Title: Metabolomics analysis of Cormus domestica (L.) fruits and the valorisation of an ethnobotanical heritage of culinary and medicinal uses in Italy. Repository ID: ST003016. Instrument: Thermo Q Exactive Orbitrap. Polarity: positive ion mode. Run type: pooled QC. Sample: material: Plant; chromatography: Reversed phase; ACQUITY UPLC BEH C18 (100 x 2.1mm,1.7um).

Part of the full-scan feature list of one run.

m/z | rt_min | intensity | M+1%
732.561 | 11.07 | 1.2e6 | 47
693.491 | 11.07 | 3.7e6 | 40
688.535 | 11.07 | 1.2e6 | 54
649.464 | 11.08 | 5.1e6 | 42
473.360 | 11.08 | 2.0e6 | 32
644.509 | 11.08 | 1.3e6 | 35
600.483 | 11.08 | 1.3e6 | 45
561.412 | 11.09 | 6.5e6 | 34
605.438 | 11.09 | 5.9e6 | 37
517.386 | 11.09 | 5.7e6 | 33
338.341 | 11.10 | 1.5e6 | 27
449.289 | 11.11 | 7.6e6 | 29
487.245 | 11.11 | 1.2e6 | 32
841.579 | 11.11 | 1.2e6 | 42
861.548 | 11.11 | 1.2e6 | 53
358.308 | 11.11 | 1.1e6 | -
338.284 | 11.12 | 1.4e6 | -
536.612 | 11.12 | 2.1e6 | 37
162.992 | 11.13 | 1.0e6 | -
149.023 | 11.15 | 2.2e6 | -
141.958 | 11.15 | 1.3e6 | -
668.618 | 11.16 | 1.1e6 | 43
149.023 | 11.17 | 2.2e6 | -
141.958 | 11.18 | 1.2e6 | -
324.326 | 11.19 | 4.6e6 | 21
346.308 | 11.20 | 3.3e6 | 24
149.023 | 11.24 | 2.2e6 | -
350.341 | 11.25 | 1.7e6 | 27
334.308 | 11.25 | 1.9e6 | 22
312.326 | 11.25 | 1.8e6 | 24
464.373 | 11.26 | 2.0e6 | 30
397.331 | 11.26 | 1.1e6 | -
355.252 | 11.27 | 1.1e6 | -
478.389 | 11.27 | 2.0e6 | 36
553.407 | 11.27 | 1.3e6 | 36
457.271 | 11.28 | 1.9e6 | 30
141.958 | 11.30 | 1.2e6 | -
149.023 | 11.31 | 2.1e6 | -
383.399 | 11.31 | 1.4e6 | 27
579.423 | 11.32 | 2.1e6 | 34
376.297 | 11.32 | 1.9e6 | 24
441.372 | 11.32 | 3.2e6 | 34
455.313 | 11.35 | 3.7e6 | 30
141.958 | 11.35 | 1.3e6 | -
141.958 | 11.38 | 1.1e6 | -
162.992 | 11.44 | 1.1e6 | -
141.958 | 11.47 | 1.1e6 | -
141.958 | 11.48 | 1.2e6 | -
427.378 | 11.50 | 7.2e6 | 28
465.334 | 11.50 | 2.6e6 | 29
472.436 | 11.50 | 2.0e6 | 37
444.404 | 11.50 | 1.9e6 | 29
875.730 | 11.50 | 1.0e6 | 42
517.347 | 11.50 | 1.0e6 | -
352.357 | 11.51 | 2.3e6 | 31
374.339 | 11.51 | 2.1e6 | 24
407.349 | 11.51 | 2.1e6 | 28
536.165 | 11.52 | 1.3e6 | 44
469.328 | 11.54 | 4.0e6 | 29
447.344 | 11.54 | 3.1e6 | 30
433.365 | 11.54 | 2.6e6 | 25
427.378 | 11.57 | 3.6e6 | 23
394.346 | 11.57 | 3.2e6 | 30
149.023 | 11.57 | 1.6e6 | -
465.333 | 11.57 | 1.4e6 | 28
472.435 | 11.57 | 1.0e6 | -
162.991 | 11.57 | 1.1e6 | -
441.333 | 11.60 | 2.4e6 | 30
429.372 | 11.60 | 2.2e6 | 36
162.991 | 11.60 | 1.1e6 | -
368.388 | 11.62 | 2.0e6 | 27
149.023 | 11.62 | 1.9e6 | -
390.370 | 11.62 | 1.1e6 | -
141.958 | 11.63 | 1.0e6 | -
149.007 | 11.65 | 1.1e6 | -
304.300 | 11.67 | 2.4e6 | -
149.023 | 11.68 | 1.9e6 | -
141.958 | 11.69 | 1.1e6 | -
162.991 | 11.70 | 1.1e6 | -
469.328 | 11.72 | 1.7e6 | 26
610.184 | 11.75 | 5.6e6 | 54
615.139 | 11.75 | 1.6e6 | 46
149.023 | 11.76 | 1.6e6 | -
631.574 | 11.79 | 1.4e6 | 39
141.958 | 11.79 | 1.1e6 | -
599.427 | 11.80 | 8.6e6 | 39
162.991 | 11.80 | 1.0e6 | -
162.991 | 11.82 | 1.1e6 | -
211.094 | 11.85 | 1.1e6 | -
149.023 | 11.85 | 1.7e6 | -
657.506 | 11.87 | 1.5e6 | 43
149.023 | 11.91 | 1.7e6 | -
684.202 | 11.95 | 2.2e6 | 66
689.158 | 11.95 | 1.0e6 | 63
782.569 | 11.97 | 2.2e6 | 53
804.550 | 11.98 | 2.0e6 | 42
740.522 | 11.98 | 1.6e6 | 41
762.504 | 11.98 | 1.2e6 | 53
901.724 | 11.99 | 6.6e6 | 64
917.699 | 11.99 | 1.4e6 | 68
